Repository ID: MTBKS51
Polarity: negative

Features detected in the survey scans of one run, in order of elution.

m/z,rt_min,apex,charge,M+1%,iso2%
173.873,0.07,1.6e1,-,-,-
156.892,0.07,7.1e0,-,-,-
105.940,0.08,6.1e0,-,-,-
190.924,0.09,2.4e1,-,-,-
218.866,0.09,1.0e1,-,-,-
145.876,0.09,5.1e0,-,-,-
118.996,0.10,1.2e1,-,-,-
140.904,0.10,2.3e0,-,-,-
158.894,0.11,6.1e0,-,-,-
175.876,0.11,3.0e0,-,-,-
207.917,0.12,7.1e0,-,-,-
112.984,0.12,5.1e0,-,-,-
162.987,0.13,1.3e1,-,-,-
160.894,0.13,8.9e0,-,-,-
262.857,0.13,8.1e0,-,-,-
180.904,0.13,6.1e0,-,-,-
104.933,0.13,4.1e0,-,-,-
619.979,0.14,3.0e0,-,-,-
263.868,0.14,1.0e1,-,-,-
178.979,0.15,1.3e1,-,-,-
150.914,0.15,7.1e0,-,-,-
148.909,0.15,5.1e0,-,-,-
118.991,0.16,8.1e0,-,-,-
105.933,0.17,6.1e0,-,-,-
126.886,0.17,4.1e0,-,-,-
165.916,0.17,4.1e0,-,-,-
294.821,0.17,3.0e0,-,-,-
137.010,0.18,5.2e1,-,-,-
217.860,0.18,1.0e1,-,-,-
186.875,0.18,4.1e0,-,-,-
104.927,0.18,3.0e0,-,-,-
189.864,0.18,2.0e0,-,-,-
128.930,0.19,5.1e0,-,-,-
116.930,0.19,1.8e1,-,-,-
190.928,0.19,1.5e1,-,-,-
183.017,0.19,1.4e1,-,-,-
217.855,0.19,8.1e0,-,-,-
263.858,0.19,5.1e0,-,-,-
101.938,0.19,4.1e0,-,-,-
260.825,0.19,2.0e0,-,-,-
304.805,0.20,3.0e0,-,-,-
146.937,0.21,1.5e1,-,-,-
162.987,0.22,1.6e1,-,-,-
658.626,0.22,5.1e0,-,-,-
183.884,0.22,2.0e0,-,-,-
105.935,0.23,7.8e0,-,-,-
180.898,0.25,6.1e0,-,-,-
147.898,0.25,5.1e0,-,-,-
134.869,0.25,5.1e0,-,-,-
207.918,0.25,2.0e0,-,-,-
103.920,0.26,1.0e1,-,-,-
100.938,0.26,7.1e0,-,-,-
165.908,0.26,5.1e0,-,-,-
218.877,0.27,5.1e0,-,-,-
218.832,0.27,2.0e0,-,-,-
173.875,0.28,1.2e1,-,-,-
174.870,0.28,6.1e0,-,-,-
171.872,0.28,2.0e0,-,-,-
101.937,0.30,3.0e0,-,-,-
148.914,0.31,4.1e0,-,-,-
180.907,0.32,4.1e0,-,-,-
162.892,0.33,1.3e1,-,-,-
103.952,0.33,4.1e0,-,-,-
190.926,0.34,1.5e1,-,-,-
151.926,0.34,8.1e0,-,-,-
134.863,0.34,3.0e0,-,-,-
146.939,0.35,1.7e1,-,-,-
145.932,0.35,1.3e1,-,-,-
162.981,0.35,1.0e1,-,-,-
159.897,0.36,7.1e0,-,-,-
195.909,0.36,3.0e0,-,-,-
474.192,0.36,3.0e0,-,-,-
262.858,0.37,1.0e1,-,-,-
178.846,0.37,7.1e0,-,-,-
180.854,0.38,3.0e0,-,-,-
183.016,0.41,1.2e1,-,-,-
164.897,0.41,4.9e0,-,-,-
145.935,0.42,1.0e1,-,-,-
117.935,0.42,5.1e0,-,-,-
210.950,0.43,7.1e0,-,-,-
115.922,0.43,7.1e0,-,-,-
150.917,0.43,5.1e0,-,-,-
171.882,0.43,4.1e0,-,-,-
174.876,0.44,1.0e1,-,-,-
118.998,0.44,8.1e0,-,-,-
142.946,0.44,5.0e0,-,-,-
138.012,0.45,3.0e0,-,-,-
134.992,0.46,1.2e1,-,-,-
190.929,0.47,2.0e1,-,-,-
217.864,0.47,9.1e0,-,-,-
180.895,0.47,5.0e0,-,-,-
206.975,0.48,2.7e1,-,-,-
178.979,0.48,1.5e1,-,-,-
424.781,0.48,4.1e0,-,-,-
158.893,0.48,4.1e0,-,-,-
164.902,0.50,5.7e0,-,-,-
352.854,0.51,7.1e0,-,-,-
147.899,0.51,3.0e0,-,-,-
251.919,0.52,2.0e0,-,-,-
569.672,0.52,2.0e0,-,-,-
160.891,0.54,8.1e0,-,-,-
541.724,0.54,3.0e0,-,-,-
174.879,0.55,6.1e0,-,-,-
178.979,0.56,1.5e1,-,-,-
162.981,0.56,1.4e1,-,-,-
136.913,0.56,5.1e0,-,-,-
100.953,0.56,4.1e0,-,-,-
105.928,0.56,2.0e0,-,-,-
156.897,0.57,9.1e0,-,-,-
118.994,0.58,1.0e1,-,-,-
229.015,0.58,4.1e0,-,-,-
173.871,0.58,1.1e1,-,-,-
145.934,0.58,8.1e0,-,-,-
150.917,0.58,7.1e0,-,-,-
152.896,0.58,3.0e0,-,-,-
420.795,0.60,4.1e0,-,-,-
158.897,0.61,3.0e0,-,-,-
453.761,0.61,3.0e0,-,-,-
102.950,0.62,3.2e1,-,-,-
100.932,0.62,5.1e0,-,-,-
162.935,0.62,4.1e0,-,-,-
146.941,0.63,2.2e1,-,-,-
152.905,0.63,9.1e0,-,-,-
180.904,0.63,6.1e0,-,-,-
146.897,0.63,5.5e0,-,-,-
125.878,0.63,5.1e0,-,-,-
160.890,0.63,5.1e0,-,-,-
128.927,0.64,3.0e0,-,-,-
162.982,0.66,2.4e1,-,-,-
129.882,0.66,4.1e0,-,-,-
178.978,0.67,1.6e1,-,-,-
101.943,0.68,3.0e0,-,-,-
229.972,0.70,1.0e1,-,-,-
548.845,0.71,5.7e1,1,38,-
890.778,0.71,5.2e1,-,-,-
877.802,0.71,4.8e1,-,-,-
862.834,0.71,4.7e1,-,-,-
102.990,0.71,3.3e1,-,-,-
216.970,0.71,1.9e1,-,-,-
702.803,0.71,1.4e1,-,-,-
618.875,0.72,6.2e1,-,-,-
875.797,0.72,4.7e1,-,-,-
118.966,0.72,2.9e1,-,-,-
678.800,0.72,2.7e1,-,-,-
914.725,0.72,1.4e1,-,-,-
292.934,0.73,2.5e1,-,-,-
779.800,0.73,2.5e1,-,-,-
786.776,0.74,2.3e1,-,-,-
702.667,0.85,5.5e1,-,-,-
345.998,0.85,3.9e1,-,-,-
124.984,0.87,4.2e1,-,-,-
102.056,0.88,3.0e1,-,-,-
154.000,0.88,2.9e1,-,-,-
355.087,0.89,2.7e1,-,-,-
135.030,0.90,3.2e1,-,-,-
350.820,0.90,2.9e1,-,-,-
360.719,0.92,5.4e1,-,-,-
126.907,0.92,4.7e1,-,-,-
567.045,0.93,3.1e1,-,-,-
535.031,0.94,5.7e1,-,-,-
199.917,0.94,2.9e1,-,-,-
740.043,0.94,2.2e1,-,-,-
280.034,0.95,5.8e1,-,-,-
135.921,0.95,5.6e1,-,-,-
378.001,0.95,4.7e1,-,-,-
458.023,0.95,4.6e1,-,-,-
194.935,0.96,4.9e1,-,-,-
761.057,0.96,3.6e1,-,-,-
817.036,0.96,5.2e1,-,-,-
211.903,0.96,3.8e1,-,-,-
149.045,0.96,3.1e1,-,-,-
904.034,0.97,6.2e1,-,-,-
165.911,0.97,4.7e1,-,-,-
195.907,0.97,3.3e1,-,-,-
103.922,0.97,2.3e1,-,-,-
725.884,0.98,3.7e1,-,-,-
107.994,0.98,2.5e1,-,-,-
607.060,0.98,2.1e1,-,-,-
362.714,0.99,3.8e1,-,-,-
703.948,1.00,3.6e1,-,-,-
614.946,1.01,2.6e1,-,-,-
699.824,1.01,1.9e1,-,-,-
224.809,1.01,1.7e1,-,-,-
268.929,1.01,1.6e1,-,-,-
489.980,1.01,1.4e1,-,-,-
549.045,1.01,2.8e1,-,-,-
846.853,1.01,2.0e1,-,-,-
477.028,1.02,4.0e1,-,-,-
504.739,1.02,3.2e1,-,-,-
950.952,1.02,3.1e1,-,-,-
561.908,1.02,2.8e1,-,-,-
135.028,1.02,1.9e1,-,-,-
167.885,1.02,1.5e1,-,-,-
1041.956,1.02,1.5e1,-,-,-
697.841,1.03,3.8e1,-,-,-
904.023,1.05,2.4e1,-,-,-
568.044,1.05,1.9e1,-,-,-
597.765,1.05,1.2e1,-,-,-
524.964,1.06,5.2e1,-,-,-
674.836,1.07,2.5e1,-,-,-
135.974,1.07,8.1e0,-,-,-
606.065,1.07,5.8e1,-,-,-
503.160,1.07,2.2e1,-,-,-
322.857,1.07,2.1e1,-,-,-
643.902,1.07,1.4e1,-,-,-
490.975,1.07,1.4e1,-,-,-
389.601,1.07,1.2e1,-,-,-
116.931,1.08,1.1e1,-,-,-
525.955,1.09,5.1e1,-,-,-
129.019,1.09,1.5e1,-,-,-
700.958,1.09,1.4e1,-,-,-
560.007,1.10,3.8e1,-,-,-
950.971,1.10,2.6e1,-,-,-
738.895,1.10,1.6e1,-,-,-
654.933,1.10,1.0e1,-,-,-
111.012,1.10,8.1e0,-,-,-
753.892,1.11,1.2e1,-,-,-
618.965,1.12,1.4e1,-,-,-
323.890,1.12,3.3e1,-,-,-
816.033,1.12,3.1e1,-,-,-
173.013,1.12,2.0e1,-,-,-
599.935,1.12,9.1e0,-,-,-
538.903,1.13,2.2e1,-,-,-
951.922,1.13,1.1e1,-,-,-
135.971,1.14,1.0e1,-,-,-
322.861,1.15,2.0e1,-,-,-
574.978,1.15,9.1e0,-,-,-
601.129,1.16,4.2e1,-,-,-
535.026,1.16,2.6e1,-,-,-
597.966,1.16,2.2e1,-,-,-
387.901,1.16,1.7e1,-,-,-
817.035,1.17,4.7e1,-,-,-
495.913,1.17,2.2e1,-,-,-
549.046,1.17,7.1e0,-,-,-
817.018,1.18,5.2e1,-,-,-
307.083,1.18,5.0e1,-,-,-
347.905,1.18,5.1e0,-,-,-
816.021,1.18,4.4e1,-,-,-
288.066,1.18,2.8e1,-,-,-
1084.149,1.18,2.5e1,-,-,-
868.978,1.18,1.8e1,-,-,-
323.034,1.18,1.6e1,-,-,-
167.885,1.18,1.0e1,-,-,-
401.947,1.19,4.1e1,-,-,-
525.963,1.19,3.9e1,-,-,-
441.997,1.19,2.9e1,-,-,-
734.057,1.19,2.5e1,-,-,-
771.026,1.20,2.3e1,-,-,-
616.966,1.20,2.1e1,-,-,-
134.917,1.20,8.0e0,-,-,-
116.931,1.20,7.1e0,-,-,-
456.953,1.21,2.7e1,-,-,-
135.033,1.21,1.5e1,-,-,-
787.020,1.22,2.3e1,-,-,-
210.093,1.22,1.9e1,-,-,-
129.017,1.22,1.7e1,-,-,-
390.916,1.22,1.5e1,-,-,-
116.012,1.22,9.9e0,-,-,-
142.999,1.23,6.1e1,-,-,-
602.023,1.23,5.8e1,-,-,-
326.907,1.23,4.3e1,-,-,-
403.961,1.23,3.8e1,-,-,-
112.990,1.23,2.1e1,-,-,-
160.011,1.23,1.6e1,-,-,-
764.027,1.23,1.1e1,-,-,-
162.891,1.23,5.1e0,-,-,-
667.087,1.23,9.9e0,-,-,-
417.947,1.24,2.5e1,-,-,-
116.929,1.24,1.3e1,-,-,-
362.851,1.24,1.1e1,-,-,-
616.977,1.25,1.8e1,-,-,-
273.084,1.25,1.1e1,-,-,-
387.705,1.25,8.1e0,-,-,-
215.935,1.25,7.1e0,-,-,-
643.167,1.26,5.0e1,-,-,-
210.090,1.28,2.3e1,-,-,-
705.029,1.28,1.3e1,-,-,-
617.962,1.28,1.1e1,-,-,-
345.039,1.31,1.4e1,-,-,-
643.161,1.32,5.9e1,-,-,-
488.976,1.33,2.5e1,-,-,-
116.930,1.33,1.3e1,-,-,-
338.066,1.34,3.8e1,-,-,-
771.009,1.34,3.0e1,-,-,-
362.012,1.34,2.2e1,-,-,-
773.044,1.34,1.4e1,-,-,-
103.920,1.34,1.0e1,-,-,-
247.844,1.34,2.9e1,-,-,-
390.459,1.34,2.6e1,-,-,-
146.029,1.34,1.2e1,-,-,-
538.911,1.35,2.8e1,-,-,-
769.047,1.35,1.9e1,-,-,-
210.008,1.35,1.0e1,-,-,-
611.126,1.36,1.3e1,-,-,-
152.898,1.37,2.8e1,-,-,-
179.047,1.37,2.4e1,-,-,-
391.460,1.37,1.1e1,-,-,-
167.022,1.38,3.8e1,-,-,-
829.989,1.38,2.6e1,-,-,-
697.129,1.38,1.5e1,-,-,-
391.663,1.38,9.7e0,-,-,-
392.033,1.39,6.3e1,-,-,-
390.234,1.40,2.2e1,-,-,-
315.004,1.40,1.9e1,-,-,-
752.016,1.40,1.5e1,-,-,-
161.987,1.40,1.5e1,-,-,-
486.011,1.40,1.0e1,-,-,-
1024.134,1.41,2.4e1,-,-,-
706.042,1.41,1.6e1,-,-,-
274.993,1.42,2.8e1,-,-,-
870.961,1.42,1.1e1,-,-,-
273.091,1.43,3.9e1,-,-,-
345.036,1.43,2.9e1,-,-,-
777.092,1.43,2.3e1,-,-,-
793.066,1.43,2.0e1,-,-,-
718.034,1.44,4.5e1,-,-,-
330.039,1.44,4.4e1,-,-,-
332.018,1.44,3.3e1,-,-,-
354.993,1.44,2.7e1,-,-,-
913.242,1.44,2.1e1,1,67,-
153.067,1.44,1.4e1,-,-,-
1132.151,1.44,1.1e1,-,-,-
354.062,1.45,5.0e1,-,-,-
259.016,1.45,3.8e1,-,-,-
818.003,1.45,3.6e1,-,-,-
346.033,1.45,3.5e1,-,-,-
315.000,1.45,3.2e1,-,-,-
554.925,1.45,1.9e1,-,-,-
1027.097,1.45,1.5e1,-,-,-
426.024,1.45,1.2e1,-,-,-
665.100,1.45,5.6e1,-,-,-
1056.143,1.45,5.1e1,-,-,-
1026.121,1.45,3.1e1,-,-,-
314.995,1.45,3.1e1,-,-,-
177.034,1.45,2.6e1,-,-,-
199.071,1.45,7.1e0,-,-,-
160.008,1.46,5.5e1,-,-,-
717.086,1.46,3.8e1,-,-,-
801.992,1.46,2.8e1,-,-,-
803.010,1.46,2.6e1,-,-,-
707.015,1.46,2.1e1,-,-,-
167.049,1.46,1.3e1,-,-,-
1110.043,1.46,9.1e0,-,-,-
669.070,1.47,5.7e1,-,-,-
771.032,1.47,4.9e1,-,-,-
328.054,1.47,2.7e1,-,-,-
1093.053,1.47,1.8e1,-,-,-
137.009,1.48,4.8e1,-,-,-
697.110,1.48,2.9e1,-,-,-
772.018,1.48,1.7e1,-,-,-
494.914,1.48,1.6e1,-,-,-
635.144,1.48,1.5e1,-,-,-
197.058,1.48,1.3e1,-,-,-
183.015,1.48,1.3e1,-,-,-
845.990,1.49,2.6e1,-,-,-
913.272,1.49,2.4e1,-,-,-
1089.106,1.50,2.8e1,-,-,-
718.005,1.50,2.7e1,-,-,-
390.378,1.50,2.4e1,-,-,-
135.058,1.50,1.7e1,-,-,-
1021.120,1.51,3.3e1,-,-,-
638.033,1.51,2.2e1,-,-,-
662.090,1.51,2.9e1,-,-,-
430.015,1.51,2.2e1,-,-,-
870.981,1.51,1.1e1,-,-,-
777.077,1.52,5.8e1,1,28,-
818.030,1.52,5.8e1,-,-,-
388.510,1.52,3.9e1,-,-,-
1137.067,1.52,1.1e1,-,-,-
1221.054,1.53,1.3e1,-,-,-
555.927,1.53,7.1e0,-,-,-
538.913,1.54,3.6e1,-,-,-
576.870,1.54,1.6e1,-,-,-
388.347,1.54,1.3e1,-,-,-
361.017,1.56,5.2e1,-,-,-
137.011,1.56,4.3e1,-,-,-
770.022,1.56,2.0e1,-,-,-
619.996,1.56,1.1e1,-,-,-
392.803,1.56,5.1e0,-,-,-
486.949,1.56,5.3e1,-,-,-
801.023,1.56,4.4e1,-,-,-
565.039,1.56,4.3e1,-,-,-
756.000,1.56,3.8e1,-,-,-
863.041,1.56,2.7e1,-,-,-
345.908,1.58,4.3e1,-,-,-
439.051,1.58,1.7e1,-,-,-
152.902,1.59,3.2e1,-,-,-
226.872,1.59,1.7e1,-,-,-
835.015,1.59,1.5e1,-,-,-
898.942,1.60,1.4e1,-,-,-
183.012,1.60,1.3e1,-,-,-
839.936,1.60,9.6e0,-,-,-
456.947,1.61,4.6e1,-,-,-
389.701,1.61,3.9e1,-,-,-
538.920,1.61,3.6e1,-,-,-
458.956,1.61,2.0e1,-,-,-
103.920,1.61,1.4e1,-,-,-
225.986,1.61,9.1e0,-,-,-
486.955,1.62,5.9e1,-,-,-
771.022,1.62,4.8e1,-,-,-
